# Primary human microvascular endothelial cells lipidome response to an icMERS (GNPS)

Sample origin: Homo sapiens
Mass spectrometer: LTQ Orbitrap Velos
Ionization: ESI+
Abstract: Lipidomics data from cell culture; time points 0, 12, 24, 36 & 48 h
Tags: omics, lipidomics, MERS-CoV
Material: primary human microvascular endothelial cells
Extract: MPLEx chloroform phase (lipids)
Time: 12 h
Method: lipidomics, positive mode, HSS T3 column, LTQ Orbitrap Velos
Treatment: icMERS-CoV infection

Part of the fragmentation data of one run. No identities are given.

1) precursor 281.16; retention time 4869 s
mz:149.0653 ab:10
mz:150.1553 ab:15
mz:151.1479 ab:17
mz:181.0897 ab:3
mz:205.0678 ab:27
mz:206.1111 ab:44
mz:207.1154 ab:100
mz:235.2146 ab:2
mz:239.2495 ab:5
mz:263.2915 ab:19

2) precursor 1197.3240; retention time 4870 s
mz:356.3577 ab:34
mz:610.7559 ab:20
mz:741.9515 ab:31
mz:837.0339 ab:27
mz:868.7662 ab:26
mz:1009.3508 ab:30
mz:1087.3773 ab:21
mz:1159.3948 ab:27
mz:1181.0186 ab:100
mz:1181.9713 ab:93

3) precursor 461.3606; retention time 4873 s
mz:99.0988 ab:43
mz:141.1194 ab:81
mz:149.0183 ab:10
mz:155.1223 ab:59
mz:287.7596 ab:4
mz:289.1585 ab:100
mz:303.3033 ab:70
mz:307.2887 ab:41
mz:321.2487 ab:34
mz:443.3399 ab:6

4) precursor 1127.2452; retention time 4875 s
mz:870.0756 ab:11
mz:881.1245 ab:27
mz:917.7623 ab:16
mz:965.0297 ab:12
mz:1030.4518 ab:11
mz:1062.2240 ab:16
mz:1102.2493 ab:11
mz:1106.8010 ab:10
mz:1109.6779 ab:91
mz:1110.4695 ab:100

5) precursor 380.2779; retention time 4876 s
mz:126.1657 ab:13
mz:135.0981 ab:13
mz:222.2300 ab:13
mz:246.1718 ab:10
mz:322.3040 ab:29
mz:323.3977 ab:17
mz:327.2922 ab:11
mz:362.2998 ab:100
mz:363.3903 ab:84
mz:368.1453 ab:17

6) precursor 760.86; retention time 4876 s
mz:124.9994 ab:2
mz:184.0730 ab:64
mz:284.3303 ab:2
mz:760.8605 ab:100

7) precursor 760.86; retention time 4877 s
mz:184.0381 ab:100
mz:185.1562 ab:5
mz:619.6305 ab:4
mz:742.8177 ab:5
mz:743.7258 ab:4

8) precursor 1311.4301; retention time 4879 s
mz:318.1676 ab:4
mz:856.0917 ab:6
mz:1120.4720 ab:6
mz:1251.3094 ab:5
mz:1258.4043 ab:6
mz:1276.6476 ab:12
mz:1281.3693 ab:5
mz:1293.4586 ab:16
mz:1294.3748 ab:100
mz:1311.4130 ab:49

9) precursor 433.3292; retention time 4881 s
mz:85.1098 ab:47
mz:127.1266 ab:74
mz:141.1040 ab:84
mz:149.1096 ab:21
mz:275.1625 ab:100
mz:289.1707 ab:90
mz:293.2105 ab:27
mz:307.2013 ab:22
mz:320.9930 ab:6
mz:322.9236 ab:6

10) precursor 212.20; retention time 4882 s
mz:72.1052 ab:100
mz:108.1487 ab:7
mz:114.1058 ab:12
mz:141.0993 ab:92
mz:152.1309 ab:58
mz:154.1020 ab:23
mz:166.1946 ab:46
mz:171.0723 ab:9
mz:194.2314 ab:53
mz:195.0536 ab:26

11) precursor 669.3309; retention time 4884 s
mz:277.3147 ab:7
mz:295.2591 ab:100
mz:340.1214 ab:20
mz:371.1948 ab:5
mz:552.7879 ab:55
mz:608.7171 ab:5
mz:609.7976 ab:10
mz:650.7681 ab:9
mz:651.7450 ab:36
mz:652.4312 ab:89

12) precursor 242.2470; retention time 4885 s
mz:154.0987 ab:4
mz:156.1186 ab:5
mz:168.1723 ab:4
mz:181.1881 ab:5
mz:182.0692 ab:72
mz:183.0560 ab:30
mz:184.1916 ab:100
mz:199.9648 ab:4
mz:224.2621 ab:26
mz:225.1686 ab:14

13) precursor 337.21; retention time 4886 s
mz:151.1411 ab:44
mz:163.1902 ab:15
mz:263.2842 ab:25
mz:267.2817 ab:16
mz:279.2743 ab:23
mz:280.3520 ab:18
mz:309.1631 ab:26
mz:319.2906 ab:100
mz:320.2774 ab:15
mz:321.0931 ab:18

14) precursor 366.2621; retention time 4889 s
mz:212.2366 ab:8
mz:279.0435 ab:9
mz:306.0461 ab:17
mz:307.1241 ab:16
mz:308.9831 ab:100
mz:320.3974 ab:10
mz:324.2962 ab:7
mz:340.1279 ab:19
mz:348.3421 ab:29
mz:349.3380 ab:86

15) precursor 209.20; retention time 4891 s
mz:139.1455 ab:9
mz:149.0666 ab:100
mz:167.0128 ab:54
mz:191.0134 ab:75

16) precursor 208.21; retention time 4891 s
mz:207.1940 ab:1
mz:208.1003 ab:1
mz:208.1189 ab:1
mz:208.1360 ab:1
mz:208.1689 ab:26
mz:208.2053 ab:100

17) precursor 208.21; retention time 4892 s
mz:136.0234 ab:8
mz:139.1719 ab:13
mz:149.1135 ab:73
mz:149.9529 ab:7
mz:163.1900 ab:23
mz:166.1349 ab:10
mz:167.0327 ab:100
mz:168.1955 ab:7
mz:180.2066 ab:38
mz:191.0798 ab:67

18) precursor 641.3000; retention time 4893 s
mz:266.7322 ab:7
mz:267.3356 ab:67
mz:340.0037 ab:38
mz:524.6536 ab:10
mz:553.4619 ab:7
mz:581.4984 ab:6
mz:605.4836 ab:5
mz:622.6129 ab:24
mz:623.6860 ab:67
mz:624.3417 ab:100

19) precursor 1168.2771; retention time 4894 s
mz:356.3659 ab:35
mz:772.8734 ab:41
mz:823.2976 ab:37
mz:827.9678 ab:32
mz:902.2133 ab:42
mz:972.1364 ab:36
mz:1056.3806 ab:71
mz:1069.4968 ab:52
mz:1111.2815 ab:93
mz:1152.2313 ab:100

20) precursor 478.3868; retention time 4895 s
mz:90.9343 ab:3
mz:102.1273 ab:14
mz:167.9931 ab:14
mz:168.9134 ab:3
mz:263.9011 ab:8
mz:304.9037 ab:25
mz:322.9138 ab:25
mz:360.8371 ab:37
mz:418.8525 ab:4
mz:419.8512 ab:100

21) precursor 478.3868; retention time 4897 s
mz:168.0363 ab:12
mz:415.3495 ab:12
mz:418.0284 ab:14
mz:418.7520 ab:16
mz:420.1982 ab:39
mz:426.9370 ab:13
mz:436.7435 ab:15
mz:437.4669 ab:16
mz:460.3369 ab:100
mz:461.2520 ab:73

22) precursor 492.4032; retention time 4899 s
mz:208.1736 ab:13
mz:264.3094 ab:13
mz:270.2434 ab:15
mz:387.2375 ab:13
mz:433.4322 ab:13
mz:434.4403 ab:17
mz:447.4146 ab:100
mz:474.4824 ab:52
mz:475.3943 ab:21
mz:476.5440 ab:19

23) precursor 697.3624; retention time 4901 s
mz:311.3449 ab:14
mz:323.2858 ab:100
mz:340.0303 ab:22
mz:566.8309 ab:5
mz:580.6782 ab:23
mz:639.5368 ab:5
mz:661.9307 ab:6
mz:678.5108 ab:5
mz:679.6411 ab:54
mz:680.3614 ab:58

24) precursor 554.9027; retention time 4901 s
mz:198.0690 ab:11
mz:241.7319 ab:10
mz:282.9622 ab:9
mz:285.9509 ab:10
mz:296.3292 ab:55
mz:297.3339 ab:100
mz:298.3370 ab:76
mz:301.3276 ab:17
mz:353.1589 ab:12
mz:536.6013 ab:56

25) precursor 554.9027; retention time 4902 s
mz:298.3005 ab:4
mz:354.3321 ab:4
mz:367.2655 ab:3
mz:429.4257 ab:3
mz:470.4406 ab:4
mz:496.3342 ab:5
mz:510.8215 ab:3
mz:536.5650 ab:25
mz:537.7549 ab:100
mz:538.7329 ab:4

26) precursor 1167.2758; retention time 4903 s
mz:557.2889 ab:11
mz:573.2184 ab:19
mz:644.9522 ab:17
mz:912.3551 ab:13
mz:955.7923 ab:15
mz:1076.5211 ab:11
mz:1112.8960 ab:14
mz:1132.1425 ab:17
mz:1149.5085 ab:88
mz:1150.3718 ab:100

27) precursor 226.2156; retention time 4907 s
mz:57.9891 ab:29
mz:141.1728 ab:15
mz:151.1044 ab:11
mz:164.2095 ab:20
mz:166.1931 ab:66
mz:168.2082 ab:26
mz:169.1603 ab:68
mz:180.2079 ab:95
mz:185.0981 ab:10
mz:208.1955 ab:100

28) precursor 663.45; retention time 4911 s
mz:551.3684 ab:16
mz:607.4468 ab:100
mz:646.8589 ab:13

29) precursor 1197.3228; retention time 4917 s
mz:270.2035 ab:13
mz:699.0505 ab:18
mz:982.7919 ab:14
mz:1022.1685 ab:18
mz:1085.0857 ab:17
mz:1151.8870 ab:12
mz:1153.3761 ab:23
mz:1155.4711 ab:15
mz:1179.2119 ab:44
mz:1180.2296 ab:100

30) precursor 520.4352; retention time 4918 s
mz:256.2997 ab:4
mz:264.2525 ab:32
mz:280.2413 ab:5
mz:282.2819 ab:4
mz:460.4707 ab:4
mz:473.6804 ab:3
mz:475.4605 ab:3
mz:490.5726 ab:4
mz:502.4769 ab:100
mz:503.3536 ab:41

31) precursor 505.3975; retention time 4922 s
mz:277.0445 ab:25
mz:281.1220 ab:22
mz:375.3720 ab:22
mz:446.6921 ab:20
mz:447.4322 ab:29
mz:449.3517 ab:24
mz:463.1209 ab:27
mz:487.4973 ab:94
mz:489.1152 ab:46
mz:497.2758 ab:100

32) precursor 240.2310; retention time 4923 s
mz:125.0729 ab:21
mz:153.1790 ab:16
mz:155.1789 ab:12
mz:168.1203 ab:32
mz:178.1588 ab:10
mz:180.1308 ab:95
mz:181.0690 ab:48
mz:182.1737 ab:100
mz:194.1839 ab:73
mz:223.2702 ab:67

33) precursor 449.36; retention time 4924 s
mz:99.0945 ab:36
mz:100.1319 ab:18
mz:141.1218 ab:95
mz:142.1404 ab:73
mz:289.3338 ab:33
mz:290.1413 ab:80
mz:291.1873 ab:100
mz:308.1956 ab:32
mz:309.1967 ab:38
mz:449.3657 ab:19

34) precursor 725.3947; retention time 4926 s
mz:333.3782 ab:13
mz:340.0498 ab:15
mz:351.3760 ab:70
mz:364.3010 ab:19
mz:365.2819 ab:35
mz:608.6974 ab:100
mz:627.5822 ab:24
mz:666.4675 ab:32
mz:707.8856 ab:32
mz:708.5543 ab:34

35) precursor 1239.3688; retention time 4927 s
mz:724.9744 ab:14
mz:1016.2766 ab:18
mz:1105.4324 ab:13
mz:1121.5444 ab:22
mz:1133.7303 ab:15
mz:1151.9751 ab:15
mz:1165.3125 ab:27
mz:1203.3950 ab:28
mz:1222.2992 ab:100
mz:1223.3979 ab:64

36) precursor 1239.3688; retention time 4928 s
mz:322.8018 ab:26
mz:717.2796 ab:31
mz:1137.3058 ab:26
mz:1141.7411 ab:25
mz:1146.4568 ab:33
mz:1186.2106 ab:41
mz:1197.5831 ab:33
mz:1210.0588 ab:41
mz:1221.1584 ab:61
mz:1222.4987 ab:100

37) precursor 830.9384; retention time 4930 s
mz:184.0732 ab:1
mz:830.9400 ab:100

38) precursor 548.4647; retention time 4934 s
mz:264.2552 ab:13
mz:270.3259 ab:8
mz:313.2515 ab:14
mz:375.2690 ab:14
mz:447.4997 ab:13
mz:490.1855 ab:87
mz:530.5244 ab:100
mz:531.2862 ab:51
mz:532.3351 ab:17
mz:540.4810 ab:9

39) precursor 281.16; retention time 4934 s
mz:131.9180 ab:12
mz:149.0227 ab:75
mz:150.0262 ab:100
mz:151.0279 ab:95
mz:172.9283 ab:13
mz:223.9760 ab:13
mz:241.9856 ab:17
mz:264.2401 ab:14
mz:264.8963 ab:15
mz:281.1586 ab:20

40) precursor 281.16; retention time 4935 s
mz:149.0564 ab:8
mz:150.0424 ab:11
mz:151.1525 ab:14
mz:181.1471 ab:4
mz:205.0731 ab:20
mz:206.1218 ab:60
mz:207.0929 ab:100
mz:245.2183 ab:4
mz:263.2506 ab:15
mz:264.2422 ab:12

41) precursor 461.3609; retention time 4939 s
mz:85.0813 ab:41
mz:99.0737 ab:49
mz:141.1090 ab:91
mz:149.0590 ab:9
mz:155.0967 ab:64
mz:288.2772 ab:9
mz:289.1161 ab:100
mz:303.1938 ab:84
mz:307.2212 ab:41
mz:321.2275 ab:35

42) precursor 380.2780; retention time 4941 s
mz:198.0647 ab:26
mz:219.2032 ab:19
mz:279.1577 ab:23
mz:318.8130 ab:24
mz:320.1358 ab:33
mz:321.2502 ab:44
mz:337.9204 ab:24
mz:354.0810 ab:24
mz:362.2789 ab:77
mz:363.3055 ab:100

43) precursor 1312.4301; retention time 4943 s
mz:1210.4242 ab:2
mz:1267.9613 ab:2
mz:1277.5421 ab:3
mz:1294.5470 ab:4
mz:1295.4423 ab:100

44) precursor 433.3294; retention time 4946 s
mz:85.0526 ab:41
mz:99.0916 ab:21
mz:127.0890 ab:65
mz:141.0940 ab:77
mz:148.9545 ab:28
mz:275.0661 ab:92
mz:289.1187 ab:100
mz:293.2145 ab:31
mz:307.1704 ab:25
mz:416.2744 ab:7

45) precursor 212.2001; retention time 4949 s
mz:72.0969 ab:100
mz:100.1254 ab:28
mz:123.1325 ab:28
mz:126.1560 ab:15
mz:141.1506 ab:70
mz:151.9733 ab:41
mz:152.9745 ab:12
mz:166.1888 ab:30
mz:194.0916 ab:43
mz:195.2412 ab:34

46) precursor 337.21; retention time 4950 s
mz:99.1104 ab:13
mz:123.1471 ab:20
mz:134.9797 ab:16
mz:199.1140 ab:13
mz:256.9311 ab:14
mz:277.3061 ab:30
mz:284.0627 ab:13
mz:295.1734 ab:21
mz:310.1963 ab:17
mz:319.3494 ab:100

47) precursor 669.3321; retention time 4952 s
mz:277.2722 ab:7
mz:283.3524 ab:6
mz:295.3014 ab:72
mz:339.9512 ab:26
mz:439.2098 ab:4
mz:552.5980 ab:38
mz:609.1965 ab:7
mz:651.3693 ab:22
mz:652.2848 ab:100
mz:653.0395 ab:4

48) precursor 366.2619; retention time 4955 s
mz:198.2442 ab:15
mz:212.1978 ab:11
mz:306.2397 ab:31
mz:308.0529 ab:15
mz:308.9993 ab:76
mz:325.0252 ab:23
mz:338.2558 ab:12
mz:340.2402 ab:19
mz:348.3217 ab:76
mz:349.3470 ab:100

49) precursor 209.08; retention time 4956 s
mz:149.0388 ab:100
mz:167.0145 ab:55
mz:182.1736 ab:12
mz:191.0166 ab:83

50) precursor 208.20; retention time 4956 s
mz:207.1943 ab:1
mz:208.0739 ab:1
mz:208.0883 ab:1
mz:208.0994 ab:1
mz:208.1689 ab:26
mz:208.2053 ab:100
mz:208.2368 ab:1
mz:208.2447 ab:1

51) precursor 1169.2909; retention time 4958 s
mz:282.3415 ab:21
mz:775.5596 ab:17
mz:929.0464 ab:27
mz:1079.2178 ab:26
mz:1084.6226 ab:28
mz:1113.1393 ab:16
mz:1122.4623 ab:20
mz:1134.3462 ab:17
mz:1151.4835 ab:100
mz:1152.2787 ab:17

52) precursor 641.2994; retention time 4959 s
mz:249.2888 ab:3
mz:267.2930 ab:54
mz:340.0730 ab:19
mz:389.2295 ab:3
mz:511.3694 ab:3
mz:524.9202 ab:4
mz:556.2131 ab:4
mz:583.3420 ab:6
mz:623.0420 ab:11
mz:624.2178 ab:100

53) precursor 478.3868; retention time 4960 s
mz:102.1272 ab:14
mz:103.1306 ab:4
mz:167.9925 ab:16
mz:263.9006 ab:6
mz:304.9032 ab:25
mz:322.9141 ab:18
mz:351.9992 ab:3
mz:360.8376 ab:38
mz:393.2709 ab:3
mz:419.8509 ab:100

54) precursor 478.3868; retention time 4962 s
mz:382.3986 ab:16
mz:390.6992 ab:17
mz:402.4378 ab:15
mz:403.6613 ab:14
mz:419.2957 ab:42
mz:420.1056 ab:33
mz:421.1575 ab:21
mz:423.2650 ab:17
mz:460.2903 ab:82
mz:461.4126 ab:100

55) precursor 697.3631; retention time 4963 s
mz:305.3054 ab:25
mz:311.2274 ab:11
mz:323.3168 ab:100
mz:339.9846 ab:40
mz:573.3962 ab:9
mz:580.6484 ab:22
mz:599.6211 ab:7
mz:678.5862 ab:19
mz:679.6357 ab:31
mz:680.3068 ab:75

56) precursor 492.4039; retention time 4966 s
mz:359.2008 ab:16
mz:373.3636 ab:16
mz:381.4238 ab:24
mz:434.4496 ab:36
mz:436.3963 ab:35
mz:442.4053 ab:16
mz:447.4669 ab:100
mz:474.4040 ab:45
mz:475.3642 ab:55
mz:483.7588 ab:78

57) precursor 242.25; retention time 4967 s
mz:129.0846 ab:2
mz:135.0874 ab:6
mz:156.0987 ab:3
mz:182.0515 ab:55
mz:182.9922 ab:33
mz:184.1826 ab:100
mz:198.0331 ab:2
mz:200.1572 ab:10
mz:207.1271 ab:3
mz:225.2319 ab:15

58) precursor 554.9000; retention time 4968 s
mz:310.2587 ab:2
mz:323.3265 ab:4
mz:470.3720 ab:5
mz:491.1740 ab:3
mz:494.3875 ab:3
mz:495.3332 ab:6
mz:496.2911 ab:3
mz:497.4596 ab:6
mz:536.5965 ab:29
mz:537.8498 ab:100

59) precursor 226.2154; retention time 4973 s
mz:166.1728 ab:74
mz:167.0787 ab:32
mz:168.1762 ab:19
mz:169.2036 ab:66
mz:180.1316 ab:94
mz:184.8936 ab:31
mz:185.9377 ab:24
mz:194.2495 ab:27
mz:208.2552 ab:100
mz:209.1455 ab:41

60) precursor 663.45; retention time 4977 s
mz:551.4390 ab:13
mz:607.3912 ab:100
mz:646.7266 ab:7
